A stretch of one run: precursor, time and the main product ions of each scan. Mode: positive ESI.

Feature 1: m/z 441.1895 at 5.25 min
```
m/z: 137.058 y: 21;
m/z: 165.066 y: 13;
m/z: 195.119 y: 14;
m/z: 203.069 y: 17;
m/z: 215.070 y: 46;
m/z: 219.080 y: 14;
m/z: 279.102 y: 45;
m/z: 289.080 y: 16;
m/z: 289.151 y: 14;
m/z: 307.088 y: 19;
m/z: 307.104 y: 18;
m/z: 321.106 y: 19;
m/z: 339.125 y: 100;
m/z: 441.195 y: 25
```

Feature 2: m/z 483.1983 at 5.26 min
```
m/z: 103.054 y: 15;
m/z: 105.070 y: 4;
m/z: 119.056 y: 5;
m/z: 131.050 y: 100;
m/z: 133.063 y: 10;
m/z: 147.046 y: 5;
m/z: 161.061 y: 28;
m/z: 163.075 y: 41;
m/z: 185.053 y: 20;
m/z: 219.068 y: 11;
m/z: 291.097 y: 7;
m/z: 381.129 y: 20;
m/z: 420.156 y: 12;
m/z: 483.197 y: 66
```

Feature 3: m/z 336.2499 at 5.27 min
```
m/z: 336.228 y: 13;
m/z: 336.248 y: 100;
m/z: 336.268 y: 17;
m/z: 336.278 y: 4
```

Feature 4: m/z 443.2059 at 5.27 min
```
m/z: 91.053 y: 21;
m/z: 137.059 y: 98;
m/z: 147.048 y: 18;
m/z: 149.060 y: 49;
m/z: 159.081 y: 21;
m/z: 161.057 y: 60;
m/z: 175.073 y: 93;
m/z: 179.072 y: 32;
m/z: 187.077 y: 50;
m/z: 251.108 y: 72;
m/z: 279.101 y: 100;
m/z: 289.144 y: 19;
m/z: 291.101 y: 40;
m/z: 311.125 y: 29
```

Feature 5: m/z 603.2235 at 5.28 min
```
m/z: 86.096 y: 5;
m/z: 123.044 y: 61;
m/z: 149.065 y: 19;
m/z: 151.072 y: 19;
m/z: 177.055 y: 7;
m/z: 183.062 y: 43;
m/z: 285.105 y: 18;
m/z: 294.248 y: 18;
m/z: 299.128 y: 41;
m/z: 317.109 y: 5;
m/z: 451.144 y: 11;
m/z: 454.119 y: 22;
m/z: 467.163 y: 23;
m/z: 603.230 y: 100
```

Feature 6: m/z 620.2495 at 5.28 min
```
m/z: 123.043 y: 93;
m/z: 149.059 y: 19;
m/z: 151.073 y: 58;
m/z: 161.057 y: 17;
m/z: 177.052 y: 18;
m/z: 181.052 y: 18;
m/z: 183.061 y: 37;
m/z: 183.073 y: 12;
m/z: 207.066 y: 20;
m/z: 299.124 y: 47;
m/z: 303.085 y: 20;
m/z: 467.166 y: 88;
m/z: 602.201 y: 11;
m/z: 603.235 y: 100
```

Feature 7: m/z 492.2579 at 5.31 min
```
m/z: 119.049 y: 29;
m/z: 133.064 y: 28;
m/z: 137.060 y: 49;
m/z: 147.043 y: 15;
m/z: 161.057 y: 22;
m/z: 179.072 y: 21;
m/z: 187.074 y: 17;
m/z: 193.083 y: 30;
m/z: 217.086 y: 68;
m/z: 231.088 y: 21;
m/z: 291.100 y: 27;
m/z: 309.114 y: 77;
m/z: 323.125 y: 60;
m/z: 341.139 y: 100
```

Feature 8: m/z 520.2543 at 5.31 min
```
m/z: 157.062 y: 2;
m/z: 161.065 y: 14;
m/z: 231.083 y: 13;
m/z: 263.103 y: 7;
m/z: 277.091 y: 2;
m/z: 291.097 y: 36;
m/z: 292.107 y: 17;
m/z: 323.126 y: 100;
m/z: 425.179 y: 23;
m/z: 467.314 y: 12
```

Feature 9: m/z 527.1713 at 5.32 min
```
m/z: 119.051 y: 9;
m/z: 177.053 y: 22;
m/z: 189.022 y: 15;
m/z: 200.152 y: 12;
m/z: 232.076 y: 8;
m/z: 257.050 y: 100;
m/z: 283.055 y: 9;
m/z: 313.071 y: 74;
m/z: 377.098 y: 43;
m/z: 377.116 y: 32;
m/z: 407.105 y: 6;
m/z: 433.129 y: 80;
m/z: 481.173 y: 12;
m/z: 527.174 y: 19
```

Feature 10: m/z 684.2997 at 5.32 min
```
m/z: 145.022 y: 6;
m/z: 177.054 y: 26;
m/z: 321.114 y: 11;
m/z: 341.018 y: 11;
m/z: 353.140 y: 100;
m/z: 355.068 y: 13;
m/z: 367.120 y: 11;
m/z: 371.144 y: 11;
m/z: 429.081 y: 23;
m/z: 455.203 y: 9;
m/z: 517.186 y: 11;
m/z: 547.194 y: 40;
m/z: 547.213 y: 14;
m/z: 621.326 y: 8
```

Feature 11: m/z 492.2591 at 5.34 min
```
m/z: 137.059 y: 54;
m/z: 161.059 y: 19;
m/z: 187.075 y: 30;
m/z: 189.084 y: 18;
m/z: 193.083 y: 17;
m/z: 203.087 y: 19;
m/z: 217.089 y: 14;
m/z: 291.101 y: 58;
m/z: 309.111 y: 59;
m/z: 311.129 y: 37;
m/z: 323.128 y: 100;
m/z: 323.147 y: 13;
m/z: 341.137 y: 58;
m/z: 425.187 y: 28
```

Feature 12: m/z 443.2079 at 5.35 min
```
m/z: 119.052 y: 14;
m/z: 137.061 y: 100;
m/z: 155.053 y: 21;
m/z: 161.058 y: 33;
m/z: 187.075 y: 53;
m/z: 189.092 y: 53;
m/z: 224.091 y: 19;
m/z: 231.077 y: 13;
m/z: 247.073 y: 40;
m/z: 279.101 y: 29;
m/z: 291.106 y: 15;
m/z: 311.132 y: 30;
m/z: 323.131 y: 54;
m/z: 379.236 y: 17
```

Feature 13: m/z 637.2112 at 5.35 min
```
m/z: 107.051 y: 3;
m/z: 117.031 y: 4;
m/z: 145.030 y: 26;
m/z: 177.056 y: 100;
m/z: 308.110 y: 5;
m/z: 310.236 y: 5;
m/z: 357.106 y: 10;
m/z: 443.148 y: 10;
m/z: 443.170 y: 27;
m/z: 637.215 y: 20
```

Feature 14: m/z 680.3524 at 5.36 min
```
m/z: 119.048 y: 28;
m/z: 137.057 y: 40;
m/z: 147.047 y: 31;
m/z: 155.069 y: 48;
m/z: 181.114 y: 12;
m/z: 241.105 y: 100
```

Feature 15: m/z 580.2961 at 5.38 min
```
m/z: 69.032 y: 48;
m/z: 101.056 y: 34;
m/z: 155.071 y: 72;
m/z: 173.076 y: 57;
m/z: 187.094 y: 43;
m/z: 201.109 y: 20;
m/z: 241.117 y: 60;
m/z: 273.220 y: 36;
m/z: 301.153 y: 100;
m/z: 305.103 y: 34;
m/z: 323.137 y: 35;
m/z: 477.214 y: 31;
m/z: 563.265 y: 57;
m/z: 580.295 y: 35
```

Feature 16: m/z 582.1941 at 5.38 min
```
m/z: 177.056 y: 3;
m/z: 189.055 y: 3;
m/z: 271.194 y: 3;
m/z: 315.061 y: 3;
m/z: 343.120 y: 4;
m/z: 385.109 y: 8;
m/z: 427.116 y: 100;
m/z: 445.116 y: 7;
m/z: 445.136 y: 19;
m/z: 487.142 y: 26;
m/z: 547.145 y: 8;
m/z: 547.168 y: 11;
m/z: 565.155 y: 3;
m/z: 565.247 y: 5
```

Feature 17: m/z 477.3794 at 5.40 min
```
m/z: 102.128 y: 100;
m/z: 125.073 y: 5;
m/z: 218.129 y: 10;
m/z: 275.179 y: 27;
m/z: 376.263 y: 23;
m/z: 388.179 y: 5
```

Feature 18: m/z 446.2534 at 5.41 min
```
m/z: 60.083 y: 100;
m/z: 93.072 y: 11;
m/z: 105.070 y: 81;
m/z: 121.066 y: 22;
m/z: 121.074 y: 3;
m/z: 267.121 y: 15;
m/z: 275.171 y: 16;
m/z: 275.183 y: 5;
m/z: 293.175 y: 11;
m/z: 302.185 y: 16;
m/z: 376.257 y: 27;
m/z: 446.249 y: 36
```

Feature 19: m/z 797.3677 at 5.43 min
```
m/z: 376.258 y: 5;
m/z: 377.264 y: 5;
m/z: 387.184 y: 2;
m/z: 409.160 y: 59;
m/z: 410.164 y: 100;
m/z: 411.168 y: 68;
m/z: 421.317 y: 5;
m/z: 422.319 y: 8
```

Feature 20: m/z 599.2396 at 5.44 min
```
m/z: 105.070 y: 37;
m/z: 166.037 y: 28;
m/z: 185.009 y: 16;
m/z: 226.065 y: 51;
m/z: 257.028 y: 13;
m/z: 286.096 y: 73;
m/z: 346.125 y: 72;
m/z: 365.085 y: 8;
m/z: 377.087 y: 19;
m/z: 406.152 y: 100;
m/z: 406.660 y: 32;
m/z: 425.125 y: 25;
m/z: 497.155 y: 12;
m/z: 498.163 y: 12
```

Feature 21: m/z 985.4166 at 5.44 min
```
m/z: 105.068 y: 3;
m/z: 166.039 y: 3;
m/z: 286.092 y: 23;
m/z: 346.125 y: 31;
m/z: 406.153 y: 100;
m/z: 406.655 y: 29;
m/z: 409.173 y: 5;
m/z: 425.130 y: 3;
m/z: 488.109 y: 18;
m/z: 599.236 y: 78;
m/z: 599.731 y: 22;
m/z: 792.799 y: 7
```

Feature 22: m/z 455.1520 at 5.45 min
```
m/z: 80.049 y: 23;
m/z: 105.070 y: 5;
m/z: 128.999 y: 6;
m/z: 141.003 y: 5;
m/z: 215.039 y: 33;
m/z: 231.042 y: 4;
m/z: 259.091 y: 4;
m/z: 275.178 y: 5;
m/z: 292.191 y: 9;
m/z: 292.210 y: 5;
m/z: 302.180 y: 12;
m/z: 335.093 y: 40;
m/z: 376.256 y: 100;
m/z: 455.151 y: 18
```

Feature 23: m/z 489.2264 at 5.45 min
```
m/z: 69.034 y: 3;
m/z: 77.039 y: 2;
m/z: 79.055 y: 2;
m/z: 81.035 y: 2;
m/z: 83.051 y: 3;
m/z: 103.055 y: 3;
m/z: 105.070 y: 100;
m/z: 111.045 y: 3;
m/z: 119.049 y: 14;
m/z: 121.065 y: 3;
m/z: 129.054 y: 3;
m/z: 247.086 y: 2;
m/z: 249.112 y: 13;
m/z: 489.220 y: 7
```

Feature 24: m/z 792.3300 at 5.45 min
```
m/z: 105.070 y: 48;
m/z: 106.074 y: 19;
m/z: 121.064 y: 14;
m/z: 122.067 y: 5;
m/z: 267.121 y: 15;
m/z: 268.126 y: 10;
m/z: 346.122 y: 7;
m/z: 387.180 y: 62;
m/z: 388.183 y: 100;
m/z: 389.186 y: 73;
m/z: 404.200 y: 9;
m/z: 405.209 y: 25;
m/z: 406.154 y: 15;
m/z: 406.212 y: 17
```

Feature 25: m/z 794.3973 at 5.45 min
```
m/z: 105.071 y: 9;
m/z: 106.074 y: 4;
m/z: 267.120 y: 4;
m/z: 387.177 y: 14;
m/z: 388.183 y: 14;
m/z: 389.186 y: 10;
m/z: 390.189 y: 11;
m/z: 391.208 y: 5;
m/z: 404.202 y: 3;
m/z: 405.209 y: 4;
m/z: 406.211 y: 6;
m/z: 408.150 y: 3;
m/z: 408.234 y: 3;
m/z: 409.161 y: 100
```

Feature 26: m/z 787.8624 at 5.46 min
```
m/z: 105.070 y: 5;
m/z: 121.061 y: 15;
m/z: 137.060 y: 11;
m/z: 141.078 y: 11;
m/z: 209.085 y: 27;
m/z: 315.119 y: 16;
m/z: 367.227 y: 35;
m/z: 387.168 y: 36;
m/z: 387.188 y: 91;
m/z: 388.190 y: 36;
m/z: 399.247 y: 9;
m/z: 401.094 y: 9;
m/z: 402.259 y: 18;
m/z: 735.362 y: 100
```

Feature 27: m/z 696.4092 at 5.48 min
```
m/z: 105.068 y: 7;
m/z: 137.098 y: 6;
m/z: 191.141 y: 5;
m/z: 275.202 y: 22;
m/z: 292.229 y: 100;
m/z: 293.211 y: 11;
m/z: 293.227 y: 7;
m/z: 310.238 y: 60;
m/z: 337.106 y: 5;
m/z: 387.180 y: 11;
m/z: 409.164 y: 62;
m/z: 410.143 y: 10;
m/z: 410.164 y: 85;
m/z: 636.223 y: 5
```

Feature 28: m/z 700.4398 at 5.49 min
```
m/z: 105.070 y: 13;
m/z: 113.098 y: 2;
m/z: 121.064 y: 5;
m/z: 233.227 y: 2;
m/z: 243.207 y: 5;
m/z: 261.222 y: 10;
m/z: 267.126 y: 3;
m/z: 278.248 y: 14;
m/z: 279.232 y: 26;
m/z: 296.257 y: 100;
m/z: 314.262 y: 5;
m/z: 376.267 y: 2;
m/z: 387.178 y: 10;
m/z: 700.434 y: 3
```

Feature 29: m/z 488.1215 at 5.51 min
```
m/z: 83.052 y: 5;
m/z: 100.115 y: 8;
m/z: 102.129 y: 28;
m/z: 110.975 y: 4;
m/z: 124.993 y: 10;
m/z: 185.018 y: 15;
m/z: 215.037 y: 15;
m/z: 368.054 y: 14;
m/z: 369.243 y: 5;
m/z: 452.247 y: 21;
m/z: 453.242 y: 11;
m/z: 488.127 y: 100
```

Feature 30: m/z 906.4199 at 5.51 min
```
m/z: 105.072 y: 16;
m/z: 121.073 y: 4;
m/z: 129.057 y: 7;
m/z: 147.067 y: 4;
m/z: 267.125 y: 9;
m/z: 387.138 y: 3;
m/z: 387.181 y: 100;
m/z: 404.208 y: 58;
m/z: 607.440 y: 6;
m/z: 871.253 y: 10
```

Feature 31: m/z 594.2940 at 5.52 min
```
m/z: 105.070 y: 9;
m/z: 137.062 y: 21;
m/z: 151.036 y: 14;
m/z: 221.085 y: 12;
m/z: 231.068 y: 15;
m/z: 323.082 y: 44;
m/z: 341.108 y: 18;
m/z: 345.129 y: 15;
m/z: 355.112 y: 61;
m/z: 355.128 y: 18;
m/z: 373.123 y: 100;
m/z: 409.144 y: 16;
m/z: 457.181 y: 96;
m/z: 548.211 y: 9
```

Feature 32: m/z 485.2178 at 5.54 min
```
m/z: 137.058 y: 16;
m/z: 179.065 y: 12;
m/z: 187.079 y: 12;
m/z: 199.079 y: 16;
m/z: 209.113 y: 13;
m/z: 259.096 y: 25;
m/z: 276.083 y: 22;
m/z: 291.101 y: 11;
m/z: 319.093 y: 16;
m/z: 323.124 y: 50;
m/z: 351.123 y: 100;
m/z: 383.134 y: 13;
m/z: 383.153 y: 59;
m/z: 485.219 y: 25
```

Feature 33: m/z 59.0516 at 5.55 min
```
m/z: 41.040 y: 5;
m/z: 42.012 y: 11;
m/z: 43.021 y: 100;
m/z: 44.026 y: 2;
m/z: 53.005 y: 3;
m/z: 59.052 y: 4
```

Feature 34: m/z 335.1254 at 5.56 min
```
m/z: 69.071 y: 3;
m/z: 335.129 y: 100
```

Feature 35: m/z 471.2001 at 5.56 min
```
m/z: 91.055 y: 17;
m/z: 164.047 y: 6;
m/z: 164.078 y: 17;
m/z: 179.071 y: 6;
m/z: 179.088 y: 18;
m/z: 185.011 y: 30;
m/z: 187.073 y: 6;
m/z: 207.064 y: 85;
m/z: 245.068 y: 55;
m/z: 250.106 y: 21;
m/z: 337.095 y: 24;
m/z: 337.108 y: 100;
m/z: 369.127 y: 97;
m/z: 411.121 y: 35
```

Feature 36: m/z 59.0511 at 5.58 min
```
m/z: 41.043 y: 8;
m/z: 42.014 y: 9;
m/z: 43.021 y: 100;
m/z: 44.025 y: 1;
m/z: 44.030 y: 3;
m/z: 53.003 y: 4;
m/z: 59.051 y: 10
```

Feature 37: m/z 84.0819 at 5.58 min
```
m/z: 41.042 y: 31;
m/z: 42.037 y: 100;
m/z: 43.058 y: 19;
m/z: 57.936 y: 2;
m/z: 68.049 y: 5
```

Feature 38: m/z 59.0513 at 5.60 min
```
m/z: 41.041 y: 7;
m/z: 42.013 y: 10;
m/z: 42.888 y: 2;
m/z: 43.021 y: 100;
m/z: 44.027 y: 5;
m/z: 53.004 y: 8;
m/z: 59.049 y: 12
```

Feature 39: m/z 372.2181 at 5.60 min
```
m/z: 46.067 y: 46;
m/z: 59.062 y: 5;
m/z: 60.083 y: 100;
m/z: 73.049 y: 58;
m/z: 74.047 y: 18;
m/z: 107.053 y: 7;
m/z: 167.070 y: 13;
m/z: 168.075 y: 26;
m/z: 174.991 y: 9;
m/z: 267.007 y: 78;
m/z: 268.001 y: 67;
m/z: 342.140 y: 19;
m/z: 355.114 y: 51
```

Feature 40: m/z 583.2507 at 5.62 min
```
m/z: 86.095 y: 4;
m/z: 565.328 y: 100
```

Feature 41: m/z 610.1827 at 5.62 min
```
m/z: 73.045 y: 6;
m/z: 147.063 y: 12;
m/z: 217.086 y: 5;
m/z: 221.079 y: 19;
m/z: 221.090 y: 7;
m/z: 266.994 y: 35;
m/z: 281.049 y: 16;
m/z: 355.072 y: 100;
m/z: 400.987 y: 10;
m/z: 577.106 y: 16;
m/z: 595.264 y: 28;
m/z: 610.184 y: 38
```

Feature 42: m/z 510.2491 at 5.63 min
```
m/z: 105.068 y: 28;
m/z: 107.043 y: 11;
m/z: 107.052 y: 17;
m/z: 121.066 y: 60;
m/z: 133.064 y: 63;
m/z: 145.064 y: 68;
m/z: 145.072 y: 26;
m/z: 147.076 y: 20;
m/z: 163.076 y: 100;
m/z: 163.085 y: 14;
m/z: 181.084 y: 44;
m/z: 225.108 y: 16;
m/z: 251.108 y: 26;
m/z: 325.140 y: 78
```

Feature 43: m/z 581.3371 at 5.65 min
```
m/z: 85.068 y: 1;
m/z: 86.095 y: 4;
m/z: 581.340 y: 100
```

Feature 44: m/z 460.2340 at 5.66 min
```
m/z: 137.060 y: 100;
m/z: 161.058 y: 27;
m/z: 175.071 y: 16;
m/z: 199.073 y: 17;
m/z: 203.088 y: 13;
m/z: 251.106 y: 55;
m/z: 263.098 y: 20;
m/z: 279.112 y: 30;
m/z: 291.098 y: 21;
m/z: 311.128 y: 69;
m/z: 311.148 y: 24;
m/z: 323.129 y: 16;
m/z: 341.141 y: 39;
m/z: 393.161 y: 12
```

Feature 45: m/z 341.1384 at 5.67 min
```
m/z: 122.034 y: 18;
m/z: 137.060 y: 100;
m/z: 175.076 y: 25;
m/z: 190.079 y: 21;
m/z: 191.082 y: 20;
m/z: 202.086 y: 19;
m/z: 203.092 y: 24;
m/z: 219.079 y: 40;
m/z: 231.081 y: 20;
m/z: 247.081 y: 15;
m/z: 251.110 y: 57;
m/z: 253.083 y: 14;
m/z: 291.100 y: 15;
m/z: 311.133 y: 41
```

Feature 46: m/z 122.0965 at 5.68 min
```
m/z: 41.042 y: 8;
m/z: 42.042 y: 8;
m/z: 51.026 y: 3;
m/z: 53.041 y: 4;
m/z: 65.041 y: 8;
m/z: 77.039 y: 49;
m/z: 78.035 y: 7;
m/z: 79.055 y: 53;
m/z: 92.048 y: 10;
m/z: 94.064 y: 6;
m/z: 106.065 y: 42;
m/z: 107.073 y: 17;
m/z: 120.080 y: 11;
m/z: 122.095 y: 100
```

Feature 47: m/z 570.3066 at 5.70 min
```
m/z: 98.068 y: 5;
m/z: 107.056 y: 22;
m/z: 145.061 y: 94;
m/z: 163.073 y: 96;
m/z: 181.088 y: 35;
m/z: 193.086 y: 14;
m/z: 223.117 y: 31;
m/z: 239.073 y: 8;
m/z: 263.099 y: 25;
m/z: 276.077 y: 35;
m/z: 291.104 y: 9;
m/z: 323.141 y: 9;
m/z: 334.239 y: 100;
m/z: 343.157 y: 10
```

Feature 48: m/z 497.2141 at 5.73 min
```
m/z: 91.053 y: 9;
m/z: 103.053 y: 27;
m/z: 131.047 y: 100;
m/z: 133.065 y: 7;
m/z: 137.057 y: 32;
m/z: 147.047 y: 17;
m/z: 161.058 y: 58;
m/z: 163.074 y: 65;
m/z: 163.086 y: 12;
m/z: 233.079 y: 14;
m/z: 265.121 y: 5;
m/z: 343.079 y: 6;
m/z: 395.149 y: 37
```

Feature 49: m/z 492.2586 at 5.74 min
```
m/z: 107.050 y: 21;
m/z: 131.052 y: 82;
m/z: 137.061 y: 58;
m/z: 147.047 y: 33;
m/z: 161.061 y: 100;
m/z: 163.076 y: 49;
m/z: 175.075 y: 19;
m/z: 175.085 y: 17;
m/z: 179.070 y: 94;
m/z: 187.078 y: 33;
m/z: 296.106 y: 24;
m/z: 311.131 y: 67;
m/z: 341.142 y: 26;
m/z: 393.164 y: 76
```

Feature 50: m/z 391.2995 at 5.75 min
```
m/z: 57.073 y: 14;
m/z: 80.051 y: 36;
m/z: 105.072 y: 22;
m/z: 107.052 y: 19;
m/z: 133.064 y: 46;
m/z: 135.121 y: 21;
m/z: 141.087 y: 13;
m/z: 145.064 y: 26;
m/z: 149.024 y: 100;
m/z: 167.038 y: 14;
m/z: 181.087 y: 44;
m/z: 319.264 y: 88;
m/z: 337.250 y: 27;
m/z: 337.283 y: 47
```

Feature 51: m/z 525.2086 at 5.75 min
```
m/z: 103.055 y: 22;
m/z: 131.048 y: 93;
m/z: 133.062 y: 3;
m/z: 161.059 y: 22;
m/z: 163.077 y: 63;
m/z: 179.067 y: 25;
m/z: 185.058 y: 12;
m/z: 291.092 y: 15;
m/z: 291.105 y: 22;
m/z: 323.108 y: 16;
m/z: 525.211 y: 100
```

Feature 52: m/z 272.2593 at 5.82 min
```
m/z: 41.041 y: 2;
m/z: 43.056 y: 2;
m/z: 44.056 y: 1;
m/z: 55.057 y: 2;
m/z: 56.052 y: 2;
m/z: 57.071 y: 2;
m/z: 58.067 y: 4;
m/z: 70.065 y: 4;
m/z: 72.082 y: 1;
m/z: 81.070 y: 1;
m/z: 86.060 y: 18;
m/z: 100.076 y: 28;
m/z: 212.233 y: 4;
m/z: 254.245 y: 100
```

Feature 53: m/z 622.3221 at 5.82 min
```
m/z: 132.104 y: 5;
m/z: 247.098 y: 5;
m/z: 272.251 y: 6;
m/z: 274.271 y: 12;
m/z: 286.265 y: 15;
m/z: 319.087 y: 8;
m/z: 321.113 y: 12;
m/z: 323.128 y: 6;
m/z: 351.119 y: 11;
m/z: 368.115 y: 7;
m/z: 383.149 y: 100;
m/z: 485.215 y: 88;
m/z: 485.241 y: 8;
m/z: 587.291 y: 8
```

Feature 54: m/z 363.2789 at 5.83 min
```
m/z: 67.055 y: 1;
m/z: 105.075 y: 6;
m/z: 117.071 y: 2;
m/z: 146.097 y: 13;
m/z: 170.100 y: 33;
m/z: 171.102 y: 9;
m/z: 173.090 y: 10;
m/z: 176.149 y: 5;
m/z: 186.131 y: 55;
m/z: 188.143 y: 10;
m/z: 363.276 y: 100
```

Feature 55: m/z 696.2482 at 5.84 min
```
m/z: 145.028 y: 14;
m/z: 177.030 y: 9;
m/z: 177.055 y: 100;
m/z: 215.145 y: 5;
m/z: 269.059 y: 2;
m/z: 286.271 y: 3;
m/z: 309.210 y: 1;
m/z: 310.232 y: 1;
m/z: 339.099 y: 7;
m/z: 399.131 y: 3;
m/z: 679.226 y: 43;
m/z: 679.254 y: 2
```

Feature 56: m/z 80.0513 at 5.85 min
```
m/z: 50.017 y: 5;
m/z: 51.025 y: 10;
m/z: 52.034 y: 1;
m/z: 53.004 y: 1;
m/z: 53.040 y: 25;
m/z: 78.033 y: 9;
m/z: 80.049 y: 100
```

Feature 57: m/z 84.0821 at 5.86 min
```
m/z: 41.042 y: 22;
m/z: 41.910 y: 1;
m/z: 42.038 y: 100;
m/z: 43.058 y: 16;
m/z: 57.937 y: 5
```

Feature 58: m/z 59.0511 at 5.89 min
```
m/z: 41.042 y: 5;
m/z: 42.013 y: 10;
m/z: 43.021 y: 100;
m/z: 44.029 y: 8;
m/z: 59.052 y: 13
```

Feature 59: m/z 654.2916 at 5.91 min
```
m/z: 103.055 y: 16;
m/z: 131.049 y: 93;
m/z: 133.070 y: 30;
m/z: 137.065 y: 7;
m/z: 147.046 y: 19;
m/z: 161.058 y: 81;
m/z: 163.075 y: 81;
m/z: 177.055 y: 32;
m/z: 290.266 y: 33;
m/z: 291.108 y: 38;
m/z: 323.131 y: 100;
m/z: 443.198 y: 20;
m/z: 443.209 y: 51;
m/z: 475.171 y: 28
```

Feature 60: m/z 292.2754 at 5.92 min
```
m/z: 74.062 y: 7;
m/z: 81.035 y: 3;
m/z: 88.077 y: 17;
m/z: 89.078 y: 10;
m/z: 90.082 y: 3;
m/z: 91.054 y: 4;
m/z: 95.051 y: 3;
m/z: 123.083 y: 4;
m/z: 242.249 y: 23;
m/z: 243.248 y: 10;
m/z: 244.255 y: 69;
m/z: 272.263 y: 5;
m/z: 274.264 y: 5;
m/z: 292.276 y: 100
```

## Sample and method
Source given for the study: unidentified soil organisms
Mass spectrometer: TripleTOF 5600
Material: soil
Method: positive mode, TripleTOF 5600
Project: Nitrogen deposition soil samples
MassIVE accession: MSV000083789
